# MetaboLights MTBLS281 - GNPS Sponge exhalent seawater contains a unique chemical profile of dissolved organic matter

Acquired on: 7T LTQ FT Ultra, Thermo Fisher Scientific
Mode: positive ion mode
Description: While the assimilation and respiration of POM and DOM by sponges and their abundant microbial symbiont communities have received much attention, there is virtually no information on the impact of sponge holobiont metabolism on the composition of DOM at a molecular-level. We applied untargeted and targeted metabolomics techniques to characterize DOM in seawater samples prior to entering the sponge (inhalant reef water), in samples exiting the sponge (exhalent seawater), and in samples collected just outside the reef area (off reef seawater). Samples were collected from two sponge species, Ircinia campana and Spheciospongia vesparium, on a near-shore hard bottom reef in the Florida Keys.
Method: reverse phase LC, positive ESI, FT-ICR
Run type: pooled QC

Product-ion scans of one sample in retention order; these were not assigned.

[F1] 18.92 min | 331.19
mzs = { 313.059, 303.104, 299.088, 295.153, 287.178, 285.086, 275.116, 271.110, 267.200, 257.149, 253.114, 239.158, 233.124, 189.145 };
intensities = { 100, 3, 4, 19, 3, 15, 2, 4, 5, 2, 3, 3, 3, 3 };

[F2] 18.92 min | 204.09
mzs = { 204.091, 186.992, 186.021, 176.162, 167.949, 163.159, 162.193, 160.050, 158.174, 144.141, 138.093, 134.092, 127.008, 126.091 };
intensities = { 68, 7, 100, 29, 41, 9, 15, 8, 8, 10, 18, 7, 6, 55 };

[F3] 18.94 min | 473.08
mzs = { 455.068, 454.093, 437.142, 429.246, 428.262, 427.117, 409.064, 345.199, 327.106, 315.093, 297.111, 279.122, 276.931, 251.293 };
intensities = { 100, 29, 45, 8, 8, 16, 11, 12, 8, 26, 14, 7, 16, 6 };

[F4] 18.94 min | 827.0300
mzs = { 809.143, 808.245, 797.483, 791.233, 790.336, 783.193, 781.236, 773.040, 747.142, 738.824, 691.322, 625.439, 562.130, 425.223 };
intensities = { 46, 100, 16, 41, 27, 18, 16, 19, 17, 18, 21, 14, 16, 15 };

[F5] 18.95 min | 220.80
mzs = { 204.062, 203.111, 202.169, 193.048, 192.237, 179.079, 178.002, 177.054, 175.069, 165.071, 162.951, 160.888, 137.018, 134.947 };
intensities = { 24, 100, 59, 13, 18, 18, 26, 14, 37, 23, 20, 15, 13, 13 };

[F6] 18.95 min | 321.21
mzs = { 303.987, 303.152, 289.105, 285.150, 279.249, 277.273, 275.167, 267.033, 263.125, 261.185, 259.256, 257.221, 247.032, 217.125 };
intensities = { 3, 100, 3, 11, 4, 3, 15, 3, 5, 4, 4, 5, 4, 3 };

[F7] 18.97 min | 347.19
mzs = { 330.211, 329.109, 315.378, 311.150, 303.210, 301.178, 287.045, 285.171, 283.263, 273.047, 271.206, 258.848, 247.278, 207.128 };
intensities = { 8, 100, 3, 18, 6, 25, 4, 6, 8, 4, 7, 3, 3, 3 };

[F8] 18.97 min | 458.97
mzs = { 441.946, 440.993, 440.158, 423.229, 413.201, 412.416, 405.230, 397.963, 396.922, 394.998, 331.126, 330.236, 313.341, 283.103 };
intensities = { 12, 100, 13, 4, 4, 3, 2, 6, 34, 3, 4, 2, 3, 2 };

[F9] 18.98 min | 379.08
mzs = { 362.180, 361.110, 360.281, 343.040, 337.224, 334.148, 333.071, 319.208, 315.096, 279.156, 251.143, 233.140, 201.051, 145.030 };
intensities = { 10, 100, 22, 13, 5, 4, 22, 6, 7, 5, 17, 9, 6, 5 };

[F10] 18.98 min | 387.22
mzs = { 369.215, 351.260, 343.089, 341.198, 329.105, 327.079, 323.300, 273.175, 255.209, 213.203, 203.218, 198.962, 144.980, 119.029 };
intensities = { 100, 12, 5, 11, 4, 5, 8, 12, 5, 4, 4, 4, 9, 5 };

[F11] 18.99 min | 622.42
mzs = { 605.183, 604.140, 590.200, 587.029, 586.301, 578.429, 577.289, 568.802, 563.156, 559.210, 551.209, 541.094, 495.274, 458.332 };
intensities = { 41, 100, 14, 20, 16, 17, 17, 13, 17, 15, 15, 15, 18, 13 };

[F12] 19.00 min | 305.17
mzs = { 288.298, 287.066, 286.170, 269.197, 261.123, 259.096, 247.055, 245.107, 241.112, 231.099, 213.120, 194.927, 177.039, 163.062 };
intensities = { 7, 100, 4, 19, 4, 17, 10, 9, 7, 3, 3, 5, 3, 23 };

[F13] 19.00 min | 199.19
mzs = { 181.020, 171.036, 163.193, 157.187, 143.037, 131.031, 108.080, 107.078, 97.933, 96.986, 96.023, 95.068, 83.967, 80.995 };
intensities = { 100, 36, 20, 26, 12, 9, 14, 9, 11, 14, 10, 10, 13, 9 };

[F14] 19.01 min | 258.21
mzs = { 249.193, 241.055, 240.098, 230.174, 222.273, 216.140, 215.079, 214.125, 213.115, 212.087, 202.043, 199.172, 130.040, 111.038 };
intensities = { 3, 36, 100, 7, 5, 7, 3, 4, 4, 5, 3, 15, 80, 3 };

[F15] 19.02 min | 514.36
mzs = { 497.209, 496.534, 495.998, 479.214, 478.415, 471.128, 470.228, 469.345, 468.271, 467.554, 457.035, 387.239, 386.102, 171.130 };
intensities = { 100, 16, 60, 11, 14, 8, 16, 8, 7, 9, 8, 19, 7, 28 };

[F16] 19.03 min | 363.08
mzs = { 345.122, 344.139, 327.068, 319.057, 318.124, 317.075, 305.175, 303.116, 285.080, 280.969, 271.115, 236.187, 235.062, 217.082 };
intensities = { 100, 21, 13, 5, 4, 25, 6, 10, 5, 4, 5, 5, 6, 4 };

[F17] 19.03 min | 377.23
mzs = { 360.066, 359.108, 349.218, 347.230, 345.114, 341.135, 333.208, 331.103, 319.257, 317.112, 313.217, 303.146, 232.158, 181.106 };
intensities = { 10, 100, 4, 3, 5, 11, 4, 16, 4, 6, 6, 5, 5, 3 };

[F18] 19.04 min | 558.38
mzs = { 541.135, 540.205, 523.182, 522.391, 514.283, 512.787, 512.099, 495.106, 431.209, 427.067, 386.361, 347.035, 280.955, 171.220 };
intensities = { 100, 60, 14, 11, 7, 4, 10, 7, 13, 5, 4, 5, 4, 34 };

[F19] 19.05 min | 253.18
mzs = { 235.083, 225.058, 217.128, 211.098, 207.075, 203.202, 197.142, 195.215, 193.070, 189.083, 160.998, 125.019, 123.064, 106.950 };
intensities = { 100, 4, 10, 8, 8, 4, 7, 3, 7, 4, 4, 8, 9, 12 };

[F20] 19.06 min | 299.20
mzs = { 282.170, 281.165, 263.093, 257.130, 253.193, 243.174, 239.105, 210.999, 197.141, 193.238, 183.107, 171.058, 147.116, 144.988 };
intensities = { 9, 100, 11, 6, 37, 7, 15, 17, 11, 6, 9, 11, 9, 60 };

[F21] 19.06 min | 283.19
mzs = { 265.734, 265.095, 255.042, 251.159, 247.091, 241.121, 239.220, 237.107, 227.169, 225.146, 223.053, 195.153, 182.994, 134.058 };
intensities = { 5, 100, 12, 5, 10, 6, 4, 10, 6, 4, 3, 3, 3, 3 };

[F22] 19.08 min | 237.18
mzs = { 219.073, 208.996, 201.036, 195.076, 193.121, 191.054, 181.091, 179.127, 177.138, 174.980, 167.014, 163.130, 149.113, 109.022 };
intensities = { 100, 6, 8, 11, 3, 15, 4, 5, 12, 3, 4, 4, 4, 3 };

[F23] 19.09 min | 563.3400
mzs = { 545.771, 545.001, 544.062, 527.029, 519.284, 518.252, 517.361, 509.227, 501.321, 500.143, 490.701, 465.245, 420.226, 419.293 };
intensities = { 22, 100, 6, 25, 13, 14, 10, 6, 9, 10, 6, 5, 5, 51 };

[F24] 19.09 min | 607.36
mzs = { 598.268, 590.202, 589.104, 572.091, 571.090, 565.322, 564.336, 561.997, 543.235, 519.366, 465.461, 464.390, 463.246, 406.339 };
intensities = { 10, 21, 72, 7, 26, 12, 12, 7, 13, 7, 8, 20, 100, 10 };

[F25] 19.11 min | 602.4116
mzs = { 585.187, 584.056, 575.376, 566.990, 558.188, 557.159, 556.528, 555.965, 541.010, 538.882, 529.371, 497.327, 475.169, 171.143 };
intensities = { 100, 44, 3, 4, 6, 3, 4, 4, 5, 4, 4, 4, 5, 23 };

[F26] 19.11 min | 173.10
mzs = { 158.160, 155.007, 144.992, 142.985, 131.021, 130.063, 128.902, 116.909, 116.019, 94.909, 88.016 };
intensities = { 5, 26, 100, 20, 19, 19, 9, 2, 8, 67, 2 };

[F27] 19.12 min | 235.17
mzs = { 218.204, 217.040, 207.081, 205.032, 198.976, 193.157, 191.015, 189.080, 179.061, 177.113, 175.186, 165.018, 149.051, 121.005 };
intensities = { 5, 100, 9, 5, 6, 11, 5, 13, 22, 13, 12, 6, 4, 6 };

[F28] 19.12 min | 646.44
mzs = { 629.117, 628.040, 611.311, 610.254, 609.622, 585.308, 582.988, 558.395, 537.273, 519.462, 518.417, 470.152, 345.330, 303.206 };
intensities = { 100, 27, 11, 9, 7, 9, 7, 4, 4, 9, 6, 4, 4, 5 };

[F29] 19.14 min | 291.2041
mzs = { 273.016, 263.112, 255.222, 249.107, 247.158, 245.114, 231.079, 229.253, 226.986, 217.171, 205.147, 203.069, 163.099 };
intensities = { 100, 7, 11, 5, 7, 10, 7, 2, 3, 5, 2, 3, 3 };

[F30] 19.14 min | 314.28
mzs = { 296.931, 296.100, 286.108, 279.331, 272.079, 270.266, 269.299, 268.151, 256.179, 254.003, 253.160, 243.074, 240.110, 190.066 };
intensities = { 33, 98, 20, 7, 10, 12, 100, 15, 9, 17, 8, 6, 9, 6 };

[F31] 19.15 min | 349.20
mzs = { 332.149, 331.020, 321.277, 313.174, 303.119, 291.082, 289.106, 285.011, 277.297, 265.072, 257.317, 252.950, 221.086, 202.983 };
intensities = { 3, 100, 3, 15, 19, 4, 6, 4, 3, 4, 4, 3, 4, 4 };

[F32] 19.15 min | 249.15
mzs = { 232.121, 231.039, 221.182, 213.030, 207.024, 205.091, 203.118, 189.089 };
intensities = { 4, 100, 5, 5, 4, 2, 5, 11 };

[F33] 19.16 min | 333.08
mzs = { 315.120, 314.162, 305.192, 297.143, 289.068, 288.098, 287.104, 273.196, 271.156, 269.137, 255.170, 245.121, 241.127, 205.071 };
intensities = { 100, 12, 15, 17, 7, 4, 30, 6, 7, 8, 4, 4, 4, 5 };

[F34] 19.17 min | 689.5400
mzs = { 672.325, 671.183, 653.621, 653.026, 645.583, 628.357, 625.505, 575.233, 561.197, 556.948, 539.086, 503.404, 500.550, 368.383 };
intensities = { 31, 100, 6, 20, 7, 9, 7, 6, 22, 6, 7, 6, 6, 6 };

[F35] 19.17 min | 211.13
mzs = { 193.117, 183.090, 181.149, 175.090, 168.891, 165.213, 155.008, 150.953, 147.185, 137.169, 126.995, 110.972, 108.956, 81.034 };
intensities = { 100, 65, 11, 11, 30, 17, 12, 17, 9, 8, 9, 11, 11, 8 };

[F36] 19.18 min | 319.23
mzs = { 302.060, 301.132, 291.308, 283.211, 273.122, 261.049, 259.131, 255.204, 249.158, 241.229, 237.155, 233.032, 231.116, 217.020 };
intensities = { 8, 100, 4, 13, 17, 5, 7, 6, 14, 5, 3, 5, 5, 7 };

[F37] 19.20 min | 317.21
mzs = { 299.151, 288.997, 281.162, 275.099, 271.086, 261.259, 257.187, 243.126, 239.088, 229.111, 217.175, 215.125, 190.933, 189.074 };
intensities = { 100, 5, 16, 5, 26, 7, 8, 8, 5, 9, 5, 5, 5, 9 };

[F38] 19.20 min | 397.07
mzs = { 379.949, 379.095, 378.373, 365.114, 361.090, 353.261, 352.029, 351.113, 337.130, 334.197, 270.231, 251.089, 231.221, 201.159 };
intensities = { 4, 100, 18, 5, 8, 6, 4, 14, 5, 5, 3, 6, 3, 4 };

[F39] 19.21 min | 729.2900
mzs = { 711.221, 693.403, 685.208, 683.274, 643.162, 625.189, 557.192, 555.303, 539.173, 471.047, 453.232, 385.142, 367.124, 281.204 };
intensities = { 68, 36, 25, 10, 85, 100, 68, 13, 61, 61, 87, 62, 30, 35 };

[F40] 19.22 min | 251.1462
mzs = { 233.083, 223.054, 215.165, 209.166, 205.061, 204.077, 200.089, 199.210, 195.086, 192.998, 190.966, 179.041, 176.997, 163.053 };
intensities = { 71, 3, 3, 2, 100, 4, 49, 6, 2, 2, 98, 20, 7, 16 };

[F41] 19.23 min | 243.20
mzs = { 226.154, 225.063, 215.150, 210.941, 207.118, 201.078, 199.209, 197.111, 189.160, 187.135, 185.075, 183.098, 170.999, 154.877 };
intensities = { 6, 100, 12, 3, 77, 6, 7, 8, 9, 3, 2, 3, 3, 3 };

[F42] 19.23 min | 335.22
mzs = { 318.095, 317.115, 307.146, 299.203, 289.046, 281.235, 275.081, 273.170, 271.226, 261.065, 257.088, 235.178, 223.128, 207.163 };
intensities = { 4, 100, 3, 16, 13, 5, 9, 6, 5, 3, 3, 5, 3, 4 };

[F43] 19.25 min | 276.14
mzs = { 259.189, 258.001, 255.106, 248.135, 239.988, 235.110, 234.091, 233.115, 230.094, 218.123, 216.976, 216.179, 215.034, 198.167 };
intensities = { 17, 100, 9, 19, 19, 7, 11, 12, 31, 10, 10, 14, 8, 9 };

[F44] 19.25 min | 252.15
mzs = { 234.145, 233.084, 206.057, 205.041, 201.054, 200.131, 192.040, 191.090, 180.004, 179.076, 177.974, 177.072, 164.001, 163.025 };
intensities = { 66, 34, 100, 94, 58, 43, 90, 84, 21, 23, 9, 8, 10, 15 };

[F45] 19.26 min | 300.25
mzs = { 283.023, 282.125, 272.098, 258.051, 257.189, 255.111, 254.200, 242.166, 240.241, 237.175 };
intensities = { 55, 20, 3, 3, 3, 100, 4, 3, 2, 4 };

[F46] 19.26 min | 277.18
mzs = { 260.155, 259.083, 249.112, 241.204, 235.238, 233.026, 231.077, 220.988, 217.195, 191.035, 181.163, 175.110, 171.166, 149.040 };
intensities = { 6, 100, 9, 10, 19, 6, 11, 11, 10, 4, 4, 4, 5, 7 };

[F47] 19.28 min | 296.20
mzs = { 279.046, 278.132, 277.331, 268.285, 266.175, 261.152, 260.120, 254.099, 253.233, 251.094, 250.123, 237.073, 236.115, 223.919 };
intensities = { 17, 78, 3, 8, 5, 4, 8, 4, 3, 100, 19, 3, 4, 4 };

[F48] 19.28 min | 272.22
mzs = { 257.128, 255.070, 254.041, 253.186, 244.077, 236.105, 230.177, 226.145, 216.083, 212.819, 212.013, 198.188, 185.818, 164.064 };
intensities = { 11, 82, 100, 4, 11, 15, 6, 8, 8, 7, 13, 5, 4, 4 };

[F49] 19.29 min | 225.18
mzs = { 207.062, 197.028, 195.165, 193.007, 189.087, 183.919, 183.017, 180.183, 178.965, 169.103, 167.129, 164.977, 149.095, 124.993 };
intensities = { 100, 6, 5, 2, 19, 3, 12, 3, 7, 6, 2, 6, 3, 2 };

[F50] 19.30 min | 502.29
mzs = { 485.198, 484.210, 467.216, 466.136, 456.250, 439.153, 375.173, 252.129, 251.007, 205.150, 192.014, 191.082, 177.066, 163.134 };
intensities = { 4, 20, 6, 6, 3, 4, 3, 100, 94, 3, 4, 4, 4, 4 };

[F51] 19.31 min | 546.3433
mzs = { 537.241, 529.017, 528.177, 527.579, 511.235, 510.709, 510.075, 504.782, 501.677, 501.051, 483.154, 458.142, 419.330, 400.356 };
intensities = { 15, 91, 100, 11, 16, 12, 26, 13, 11, 20, 16, 10, 23, 10 };

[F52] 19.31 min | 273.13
mzs = { 256.126, 255.143, 254.151, 244.990, 241.030, 237.212, 233.086, 230.889, 230.132, 229.223, 227.084, 217.074, 213.101, 211.042 };
intensities = { 5, 100, 9, 9, 7, 10, 7, 13, 4, 4, 18, 6, 17, 4 };

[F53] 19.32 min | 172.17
mzs = { 157.106, 155.045, 153.978, 130.870, 130.080, 116.020, 89.922, 88.921, 59.933 };
intensities = { 20, 3, 6, 6, 100, 35, 5, 5, 3 };

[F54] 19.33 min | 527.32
mzs = { 510.292, 509.040, 497.198, 492.141, 491.242, 484.216, 483.376, 467.125, 465.349, 435.267, 411.163, 399.233, 277.123, 275.079 };
intensities = { 13, 82, 6, 5, 11, 6, 15, 5, 12, 6, 5, 12, 100, 6 };

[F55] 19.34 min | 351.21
mzs = { 334.196, 333.124, 323.253, 319.081, 315.033, 306.048, 305.040, 291.122, 287.148, 277.219, 252.138, 251.061, 223.145, 100.983 };
intensities = { 5, 100, 7, 7, 14, 5, 12, 8, 7, 4, 16, 36, 7, 9 };

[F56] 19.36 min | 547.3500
mzs = { 530.279, 529.517, 528.965, 512.181, 511.204, 503.048, 502.219, 501.147, 487.254, 485.326, 483.147, 475.461, 419.290, 401.098 };
intensities = { 36, 17, 100, 16, 50, 9, 12, 24, 12, 10, 9, 11, 14, 10 };

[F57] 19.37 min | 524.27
mzs = { 507.156, 506.159, 505.327, 489.198, 488.176, 480.949, 480.315, 479.226, 478.434, 461.227, 460.327, 442.241, 274.053, 273.127 };
intensities = { 36, 44, 7, 10, 13, 6, 9, 11, 6, 13, 5, 5, 100, 93 };

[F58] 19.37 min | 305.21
mzs = { 288.078, 287.115, 277.228, 273.056, 269.161, 263.180, 260.063, 259.108, 247.240, 245.106, 231.264, 217.114, 187.132, 144.998 };
intensities = { 9, 100, 6, 7, 20, 5, 56, 20, 7, 8, 6, 6, 12, 5 };

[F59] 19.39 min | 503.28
mzs = { 485.813, 485.122, 467.150, 459.227, 457.330, 449.666, 441.243, 439.195, 375.260, 329.187, 253.108, 252.126, 251.030, 205.120 };
intensities = { 7, 50, 14, 6, 9, 3, 3, 3, 12, 4, 100, 40, 73, 5 };

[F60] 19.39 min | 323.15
mzs = { 306.003, 305.132, 304.115, 295.252, 287.101, 281.209, 277.140, 269.069, 266.911, 263.003, 260.944, 259.094, 251.102, 247.275 };
intensities = { 11, 100, 5, 8, 23, 8, 19, 6, 9, 6, 5, 7, 96, 5 };

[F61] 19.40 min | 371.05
mzs = { 353.016, 352.063, 339.112, 335.210, 325.102, 315.223, 244.102, 243.142, 229.188, 227.092, 225.105, 215.089, 200.991, 187.008 };
intensities = { 100, 26, 9, 18, 23, 10, 63, 46, 53, 22, 22, 20, 9, 63 };

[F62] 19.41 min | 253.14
mzs = { 235.100, 234.123, 207.045, 206.118, 205.033, 201.190, 200.087, 193.071, 192.089, 191.057, 181.065, 179.973, 165.011, 147.133 };
intensities = { 61, 34, 99, 100, 21, 54, 48, 87, 74, 22, 44, 14, 18, 36 };

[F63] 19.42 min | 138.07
mzs = { 123.103, 121.011, 119.985, 118.135, 109.914, 108.876, 106.038, 95.895, 95.038, 92.992, 84.083, 82.041, 80.886, 69.008 };
intensities = { 8, 16, 10, 34, 88, 5, 12, 100, 6, 7, 2, 4, 12, 13 };

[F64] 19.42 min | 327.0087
mzs = { 310.175, 309.144, 308.139, 299.128, 295.078, 291.258, 283.061, 281.119, 270.187, 266.923, 263.107, 250.912, 174.963, 98.879 };
intensities = { 2, 32, 9, 5, 3, 4, 2, 5, 5, 3, 3, 100, 20, 3 };

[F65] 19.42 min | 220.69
mzs = { 204.943, 204.062, 202.998, 202.055, 193.043, 192.097, 189.066, 185.208, 179.167, 178.041, 177.051, 165.067, 163.153, 161.069 };
intensities = { 11, 9, 100, 52, 17, 10, 8, 12, 21, 16, 20, 9, 13, 15 };

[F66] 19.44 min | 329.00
mzs = { 311.082, 310.244, 293.147, 285.277, 283.196, 269.098, 265.144, 252.931, 250.935, 247.211, 245.060, 176.910, 174.907, 98.915 };
intensities = { 66, 15, 13, 8, 15, 5, 4, 100, 57, 3, 30, 10, 21, 5 };

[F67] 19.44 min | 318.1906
mzs = { 301.035, 300.212, 290.285, 282.181, 274.013, 272.912, 272.144, 264.212, 258.157, 254.115, 249.301, 236.024, 217.888, 112.924 };
intensities = { 49, 100, 8, 8, 5, 4, 23, 4, 7, 5, 4, 4, 4, 11 };

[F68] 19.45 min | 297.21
mzs = { 280.119, 279.117, 269.106, 261.084, 255.007, 252.174, 251.159, 239.075, 237.116, 233.058, 197.142, 194.990, 175.036, 173.022 };
intensities = { 7, 100, 7, 17, 9, 16, 16, 5, 9, 4, 4, 5, 4, 4 };

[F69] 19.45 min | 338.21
mzs = { 321.129, 320.213, 318.004, 305.954, 303.108, 302.127, 296.193, 294.228, 293.103, 292.110, 275.272, 264.073, 251.057, 242.970 };
intensities = { 33, 100, 7, 6, 11, 9, 5, 5, 11, 10, 8, 5, 52, 5 };

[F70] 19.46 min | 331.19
mzs = { 314.077, 313.081, 303.098, 295.107, 285.198, 271.037, 269.106, 267.209, 254.951, 252.952, 247.132, 203.167, 201.207, 176.952 };
intensities = { 9, 100, 5, 29, 19, 6, 5, 8, 15, 29, 4, 5, 4, 4 };

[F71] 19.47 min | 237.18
mzs = { 220.078, 219.030, 209.093, 201.058, 195.943, 195.175, 191.166, 181.113, 178.988, 177.030, 167.138, 163.018, 161.132, 148.999 };
intensities = { 5, 100, 7, 12, 7, 12, 5, 4, 7, 12, 6, 4, 4, 5 };

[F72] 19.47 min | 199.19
mzs = { 182.067, 181.035, 171.022, 157.901, 157.045, 143.006, 142.028, 121.002, 107.897, 98.045, 93.931, 86.050, 83.959, 83.035 };
intensities = { 13, 100, 49, 16, 20, 8, 8, 8, 10, 9, 10, 10, 9, 8 };

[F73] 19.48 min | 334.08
mzs = { 317.164, 316.130, 315.132, 306.231, 302.782, 302.178, 298.294, 297.177, 289.154, 287.991, 287.151, 274.172, 270.231, 255.261 };
intensities = { 18, 100, 65, 13, 7, 9, 14, 8, 10, 25, 12, 13, 10, 9 };

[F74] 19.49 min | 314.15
mzs = { 305.179, 296.899, 296.063, 278.221, 272.220, 270.149, 269.202, 268.113, 253.913, 250.097, 230.202, 229.082, 222.097, 211.049 };
intensities = { 7, 29, 100, 6, 18, 15, 25, 12, 10, 7, 19, 6, 6, 6 };

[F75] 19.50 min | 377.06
mzs = { 361.224, 359.966, 359.027, 358.201, 341.273, 340.210, 333.152, 331.049, 317.165, 232.070, 231.125, 189.041, 185.105, 145.069 };
intensities = { 3, 4, 100, 13, 6, 3, 6, 10, 3, 5, 8, 5, 5, 3 };

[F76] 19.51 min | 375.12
mzs = { 360.997, 360.144, 358.993, 357.124, 356.157, 347.161, 339.193, 333.103, 331.166, 330.192, 329.206, 315.202, 313.127, 311.297 };
intensities = { 21, 86, 19, 100, 20, 7, 14, 9, 10, 10, 12, 16, 7, 8 };

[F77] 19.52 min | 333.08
mzs = { 315.094, 314.194, 305.156, 297.142, 289.156, 287.212, 273.168, 271.062, 269.129, 251.152, 206.067, 205.058 };
intensities = { 100, 8, 13, 15, 10, 26, 9, 18, 13, 5, 5, 6 };

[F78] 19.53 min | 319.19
mzs = { 302.072, 301.066, 283.074, 277.089, 275.150, 273.175, 261.044, 259.264, 255.109, 251.050, 245.166, 235.112, 221.207, 191.207 };
intensities = { 4, 100, 15, 4, 4, 34, 6, 4, 10, 11, 3, 4, 5, 4 };

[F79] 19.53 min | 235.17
mzs = { 220.151, 218.097, 217.090, 207.114, 199.020, 193.031, 192.099, 189.038, 179.056, 177.208, 175.086, 161.034, 151.094, 123.058 };
intensities = { 4, 8, 100, 20, 8, 29, 6, 17, 51, 5, 19, 8, 7, 17 };

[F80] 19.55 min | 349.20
mzs = { 332.355, 331.119, 313.238, 305.130, 304.168, 303.071, 295.263, 289.106, 287.151, 285.131, 277.287, 268.990, 267.100, 243.124 };
intensities = { 3, 100, 8, 4, 2, 10, 3, 6, 3, 12, 3, 2, 2, 3 };

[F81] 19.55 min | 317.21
mzs = { 300.067, 299.101, 289.177, 285.083, 281.098, 273.112, 271.188, 257.269, 253.244, 243.034, 235.207, 229.224, 203.152, 189.090 };
intensities = { 8, 100, 5, 4, 15, 7, 19, 8, 7, 5, 4, 5, 4, 6 };

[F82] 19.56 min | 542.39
mzs = { 525.124, 524.239, 513.152, 507.106, 506.307, 499.767, 498.900, 498.173, 481.228, 479.169, 415.257, 414.442, 372.886, 260.164 };
intensities = { 100, 51, 11, 9, 8, 6, 7, 13, 6, 13, 24, 6, 7, 5 };

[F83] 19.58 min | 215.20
mzs = { 200.111, 198.188, 197.103, 187.120, 179.065, 173.105, 171.079, 169.166, 158.916, 122.973, 108.986, 96.960, 94.947, 83.116 };
intensities = { 3, 3, 100, 8, 27, 8, 3, 6, 3, 14, 10, 7, 7, 5 };

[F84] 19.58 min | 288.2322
mzs = { 272.228, 271.006, 270.150, 260.313, 245.101, 242.156, 232.261, 229.231, 228.184, 173.072, 146.122, 130.979, 116.977, 87.930 };
intensities = { 9, 12, 74, 10, 9, 19, 8, 6, 8, 95, 23, 53, 100, 12 };

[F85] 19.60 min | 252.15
mzs = { 234.098, 233.076, 206.076, 205.090, 201.087, 200.219, 192.012, 191.033, 180.032, 178.979, 177.128, 164.009, 163.061, 149.017 };
intensities = { 59, 23, 93, 73, 43, 28, 100, 92, 22, 17, 15, 17, 16, 10 };

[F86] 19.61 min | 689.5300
mzs = { 672.228, 671.141, 661.255, 657.381, 653.441, 644.191, 642.745, 626.033, 562.095, 561.236, 463.317, 453.002, 439.352, 357.004 };
intensities = { 32, 100, 26, 15, 26, 10, 11, 12, 26, 29, 12, 29, 11, 16 };

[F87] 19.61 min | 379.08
mzs = { 362.228, 361.040, 360.227, 351.266, 347.304, 343.153, 333.119, 319.007, 317.278, 315.197, 252.083, 251.182, 235.108, 233.156 };
intensities = { 4, 100, 25, 6, 5, 15, 13, 5, 5, 10, 24, 10, 11, 10 };

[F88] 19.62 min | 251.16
mzs = { 233.089, 205.109, 204.058, 201.134, 200.114, 199.125, 191.013, 181.042, 178.974, 176.983, 162.994, 148.985 };
intensities = { 46, 91, 3, 5, 32, 6, 100, 5, 18, 11, 17, 9 };

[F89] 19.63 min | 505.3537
mzs = { 488.122, 487.565, 487.059, 469.960, 469.184, 461.036, 459.299, 451.208, 443.125, 439.260, 417.071, 377.162, 345.116, 337.153 };
intensities = { 18, 13, 100, 9, 53, 7, 5, 6, 6, 4, 6, 7, 4, 20 };

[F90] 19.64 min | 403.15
mzs = { 385.150, 384.329, 375.117, 367.023, 359.224, 358.138, 357.205, 349.383, 343.194, 341.264, 325.332, 323.332, 303.338, 275.232 };
intensities = { 100, 7, 8, 19, 5, 5, 20, 5, 11, 5, 5, 5, 7, 25 };

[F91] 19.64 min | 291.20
mzs = { 274.015, 273.087, 263.255, 258.974, 255.159, 249.179, 247.246, 245.254, 233.198, 231.204, 227.122, 219.126, 204.938, 185.967 };
intensities = { 6, 100, 7, 5, 7, 4, 6, 22, 5, 11, 5, 4, 4, 4 };
